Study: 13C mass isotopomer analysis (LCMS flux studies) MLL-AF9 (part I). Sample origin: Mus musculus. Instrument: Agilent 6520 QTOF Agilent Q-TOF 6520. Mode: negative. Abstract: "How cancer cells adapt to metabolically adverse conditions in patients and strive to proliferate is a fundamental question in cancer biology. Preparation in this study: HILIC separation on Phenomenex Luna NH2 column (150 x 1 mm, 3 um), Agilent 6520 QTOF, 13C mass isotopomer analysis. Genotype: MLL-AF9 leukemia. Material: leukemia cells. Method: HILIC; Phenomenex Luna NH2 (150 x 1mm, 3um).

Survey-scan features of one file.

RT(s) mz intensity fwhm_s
237 241.178 1.5e3 14
237 307.200 1.5e3 14
238 330.154 2.7e3 21
238 312.156 1.4e3 25
239 877.543 3.2e3 38
239 851.530 1.9e3 33
239 311.220 1.8e3 18
239 187.133 1.7e3 10
239 839.549 1.4e3 16
239 661.538 1.3e3 10
240 365.115 2.0e3 23
240 172.139 1.8e3 16
241 313.176 1.8e3 18
241 271.149 1.6e3 8
241 742.528 1.3e3 39
242 902.547 1.8e3 41
242 685.479 1.6e3 34
242 707.637 1.4e3 68
242 334.086 1.4e3 5
242 451.163 1.3e3 33
243 515.154 1.6e3 8
244 368.360 2.9e3 31
245 393.363 1.5e3 4
245 209.153 1.3e3 25
246 799.547 2.7e3 41
246 313.235 2.5e3 32
246 253.144 2.4e3 23
246 878.547 1.8e3 37
246 138.019 1.8e3 14
246 281.247 1.4e3 25
247 403.329 1.8e3 23
247 223.028 1.6e3 31
247 236.177 1.5e3 9
247 917.542 1.3e3 41
247 865.548 1.2e3 11
248 321.074 2.4e3 93
248 405.327 1.5e3 18
248 710.545 1.2e3 11
249 187.130 1.9e3 21
249 539.140 1.7e3 52
249 627.497 1.4e3 30
250 463.341 2.1e3 21
250 275.054 2.0e3 50
250 855.503 1.4e3 37
250 287.100 1.3e3 10
251 172.957 1.7e3 80
251 445.138 1.5e3 7
251 720.219 1.4e3 42
251 213.080 1.2e3 8
252 792.520 3.4e3 64
252 690.637 2.7e3 77
252 579.077 2.4e3 108
253 659.549 4.2e3 67
253 389.300 3.3e3 111
253 173.117 3.1e3 35
253 463.350 2.2e3 14
253 733.525 1.4e3 9
254 492.339 1.3e3 14
254 194.066 1.3e3 18
254 450.204 1.3e3 13
255 708.643 1.7e3 75
255 842.533 1.5e3 11
255 716.515 1.4e3 42
255 715.435 1.4e3 9
255 369.222 1.4e3 12
256 805.488 4.4e3 30
256 739.504 4.4e3 8
256 793.306 2.1e3 65
256 691.634 1.4e3 30
257 659.198 3.6e3 60
257 487.399 1.6e3 38
257 171.011 1.5e3 17
257 864.557 1.4e3 11
257 257.210 1.4e3 17
257 563.287 1.3e3 23
257 905.565 1.3e3 13
258 221.080 2.0e3 21
258 779.474 1.6e3 23
259 327.030 2.3e3 63
259 661.538 2.0e3 59
259 692.648 1.7e3 67
259 841.542 1.6e3 56
259 272.103 1.5e3 33
259 602.233 1.3e3 71
260 445.131 1.8e3 135
260 760.529 1.5e3 23
260 539.323 1.2e3 44
261 903.559 3.8e3 37
261 706.633 2.8e3 67
261 880.562 1.9e3 49
261 660.556 1.9e3 29
261 326.035 1.5e3 44
261 401.049 1.3e3 61
261 346.069 1.2e3 15
262 235.179 4.5e3 73
262 791.520 3.5e3 69
262 166.029 3.4e3 30
262 480.175 2.5e3 70
262 831.506 1.7e3 32
263 806.498 2.3e3 23
263 719.215 2.2e3 55
263 762.543 2.0e3 5
263 360.120 1.7e3 51
264 207.068 4.3e3 317
264 879.559 3.8e3 46
264 581.073 1.8e3 66
264 793.520 1.7e3 81
264 287.099 1.6e3 25
265 479.173 6.0e3 72
265 243.194 2.5e3 28
265 213.151 1.6e3 23
265 687.575 1.5e3 7
265 553.192 1.4e3 41
267 881.522 4.3e3 38
267 327.031 2.1e3 69
267 867.542 1.4e3 20
267 481.173 1.3e3 47
267 468.161 1.3e3 19
267 720.211 1.2e3 18
268 601.232 3.7e3 73
268 275.053 1.6e3 48
268 272.104 1.5e3 18
269 526.144 3.9e3 55
269 345.095 3.6e3 24
269 159.102 2.5e3 34
269 660.201 2.4e3 48
269 908.539 1.8e3 35
269 680.612 1.7e3 65
269 691.637 1.5e3 39
269 451.167 1.3e3 36
269 667.189 1.3e3 25
270 359.116 4.2e3 76
270 74.007 3.4e3 27
270 223.027 1.8e3 32
270 117.033 1.6e3 25
270 853.275 1.4e3 52
271 467.154 4.1e3 35
271 905.573 1.7e3 39
272 882.525 2.6e3 31
273 907.537 3.2e3 33
273 527.143 2.0e3 56
273 171.059 1.8e3 24
273 720.222 1.5e3 6
273 794.539 1.4e3 65
273 199.169 1.3e3 39
274 543.102 1.8e3 45
274 741.519 1.8e3 20
274 434.174 1.2e3 31
275 129.054 1.3e3 31
275 468.146 1.3e3 5
276 842.554 1.3e3 14
276 311.150 1.3e3 8
277 211.093 4.4e3 27
278 660.563 2.0e3 8
278 277.154 1.9e3 29
279 345.091 3.2e3 15
279 171.100 2.2e3 24
280 544.449 2.9e3 71
280 281.247 1.4e3 34
281 491.339 5.5e3 40
281 201.114 1.6e3 17
281 377.082 1.5e3 6
282 687.563 2.2e3 13
282 660.553 2.2e3 17
283 147.044 4.3e3 20
284 165.073 4.8e3 24
284 501.414 2.3e3 37
284 329.189 1.3e3 11
285 493.339 1.3e3 39
285 227.200 1.3e3 29
286 272.102 1.3e3 11
287 371.065 2.0e3 5
290 765.521 1.7e3 22
290 981.019 1.4e3 206
291 824.560 3.0e3 38
291 396.088 1.3e3 20
291 117.073 1.3e3 29
292 145.086 4.0e3 28
292 886.547 2.8e3 12
292 394.279 1.6e3 62
293 129.091 2.4e3 51
293 621.296 1.6e3 32
294 816.534 4.0e3 53
295 818.533 2.1e3 46
295 710.607 1.5e3 15
295 868.547 1.3e3 65
296 546.126 2.6e3 21
297 619.288 5.6e3 35
297 61.988 2.6e3 25
298 721.501 5.3e3 48
298 886.563 2.8e3 6
298 760.545 1.6e3 104
299 662.225 1.8e3 23
300 468.151 3.2e3 25
300 709.611 2.2e3 34
300 711.620 1.5e3 30
301 171.100 1.3e3 29
302 753.528 1.8e3 15
303 595.287 1.9e3 38
303 867.547 1.7e3 60
304 764.529 2.8e3 11
304 881.541 1.4e3 6
304 660.462 1.4e3 17
305 722.506 2.4e3 43
305 768.544 1.6e3 54
306 800.545 2.4e3 63
306 321.080 2.0e3 12
306 583.324 1.9e3 43
306 825.563 1.8e3 56
306 128.034 1.7e3 41
306 891.481 1.3e3 27
307 752.537 3.6e3 60
307 836.535 3.5e3 34
307 239.073 2.3e3 29
307 798.534 1.6e3 47
307 781.502 1.5e3 21
308 686.476 3.4e3 79
308 585.336 3.1e3 39
308 266.053 1.5e3 11
308 571.468 1.3e3 53
309 824.573 3.1e3 37
309 866.552 1.6e3 35
310 88.040 2.5e3 42
311 214.066 2.3e3 27
311 377.085 1.9e3 60
311 779.531 1.6e3 32
311 754.539 1.5e3 11
311 850.608 1.4e3 14
311 701.523 1.2e3 9
312 130.061 2.5e3 38
312 826.559 1.6e3 47
312 321.086 1.6e3 15
313 217.030 5.6e3 49
313 264.057 5.1e3 28
313 797.522 3.4e3 47
313 780.534 1.5e3 54
313 126.019 1.4e3 23
314 778.532 2.9e3 60
314 790.534 2.7e3 5
314 751.535 2.7e3 59
314 649.298 2.2e3 46
314 266.055 2.1e3 20
314 813.468 1.3e3 18
314 864.591 1.3e3 12
315 239.076 2.8e3 31
315 557.309 1.6e3 49
315 204.982 1.4e3 19
315 572.464 1.3e3 53
315 256.235 1.2e3 146
316 887.599 2.3e3 30
316 818.619 2.2e3 50
316 271.103 2.0e3 7
316 98.007 1.9e3 25
316 170.076 1.9e3 25
316 289.057 1.6e3 7
317 886.582 3.8e3 37
317 810.533 1.4e3 13
317 781.511 1.3e3 22
317 569.273 1.3e3 49
318 688.551 4.8e3 40
318 570.466 2.4e3 51
318 821.554 1.8e3 15
318 697.175 1.3e3 32
319 479.368 2.7e3 68
319 149.986 2.7e3 35
319 586.341 1.5e3 44
319 466.156 1.3e3 11
319 502.101 1.2e3 15
320 115.074 4.3e3 22
320 798.514 1.4e3 10
321 795.512 3.5e3 36
321 689.556 2.1e3 27
321 758.546 1.4e3 8
322 799.533 1.5e3 30
322 648.471 1.2e3 47
323 844.550 3.6e3 80
323 327.033 2.3e3 18
323 758.539 1.8e3 35
323 770.537 1.4e3 14
324 548.468 1.3e3 11
325 743.518 1.8e3 13
326 478.373 2.0e3 46
327 871.546 4.1e3 48
327 866.560 1.7e3 36
327 850.625 1.3e3 7
328 777.552 3.1e3 59
328 864.591 1.4e3 7
329 763.586 5.8e3 51
329 848.650 3.5e3 59
329 443.234 1.5e3 12
329 754.554 1.3e3 47
330 802.560 2.9e3 66
331 546.463 3.1e3 52
331 661.543 1.8e3 12
331 597.480 1.6e3 13
331 517.149 1.2e3 39
332 136.032 3.5e3 29
332 801.563 3.5e3 52
333 821.534 2.2e3 9
333 820.588 1.5e3 14
334 703.542 1.8e3 36
334 803.564 1.5e3 53
335 818.617 1.8e3 5
335 729.557 1.3e3 85
336 690.527 1.4e3 26
336 261.056 1.4e3 129
336 645.466 1.3e3 14
337 764.550 5.8e3 68
337 596.474 3.9e3 41
337 515.278 1.4e3 107
337 798.501 1.3e3 19
337 547.467 1.3e3 57
338 689.557 1.8e3 32
338 548.465 1.5e3 19
338 690.514 1.5e3 7
338 804.553 1.4e3 59
338 696.176 1.3e3 121
339 116.052 1.6e3 7
340 713.501 2.0e3 64
340 642.589 1.6e3 87
341 849.654 2.2e3 58
341 673.482 1.7e3 87
341 466.161 1.6e3 9
342 702.544 2.5e3 71
342 661.540 1.8e3 11
343 717.435 5.0e3 52
343 824.569 2.1e3 25
344 345.086 1.8e3 9
344 600.232 1.3e3 26
345 115.070 4.7e3 18
346 321.084 1.7e3 8
346 744.528 1.3e3 74
348 660.562 2.8e3 27
348 821.535 2.1e3 31
348 321.080 2.0e3 26
348 697.172 1.4e3 47
349 718.438 2.1e3 58
349 690.517 1.6e3 24
350 712.492 3.0e3 79
350 765.549 3.0e3 62
350 271.100 2.6e3 23
350 517.148 1.5e3 121
351 845.561 2.9e3 83
351 368.245 1.5e3 74
351 826.566 1.4e3 9
351 784.545 1.3e3 42
352 718.524 1.5e3 59
353 770.521 4.5e3 64
353 826.480 2.8e3 13
353 560.464 1.4e3 61
353 277.118 1.4e3 34
354 677.547 1.6e3 50
355 847.540 3.0e3 30
356 115.074 4.1e3 29
356 345.095 1.8e3 24
356 820.571 1.7e3 12
356 466.160 1.7e3 8
356 825.481 1.6e3 18
357 717.518 3.9e3 40
358 74.025 2.7e3 35
358 193.061 1.3e3 12
358 172.096 1.3e3 10
359 805.985 3.5e3 4
359 743.515 3.0e3 39
359 227.199 1.3e3 116
359 981.021 1.3e3 35
360 826.495 2.5e3 10
360 395.093 1.8e3 66
361 116.048 2.6e3 40
361 771.525 1.3e3 49
362 558.464 3.0e3 57
363 848.645 3.0e3 16
363 525.141 1.4e3 32
363 121.031 1.4e3 14
364 131.062 1.6e3 4
366 826.491 2.6e3 27
367 825.480 1.7e3 11
367 559.467 1.5e3 51
367 144.991 1.3e3 32
368 687.578 2.2e3 6
368 141.016 1.4e3 27
370 840.558 4.3e3 112
370 824.478 3.3e3 67
370 802.555 1.9e3 26
371 172.097 1.5e3 12
371 390.826 1.3e3 83
372 158.082 1.7e3 16
372 691.627 1.3e3 9
374 841.574 2.3e3 53
376 610.486 1.7e3 53
377 762.535 1.7e3 18
378 824.485 3.0e3 9
379 406.157 5.6e3 73
380 211.079 1.4e3 24
382 242.175 3.3e3 16
382 479.173 2.5e3 84
382 407.155 2.4e3 31
383 467.165 1.3e3 11
385 131.053 4.1e3 52
385 669.603 2.5e3 202
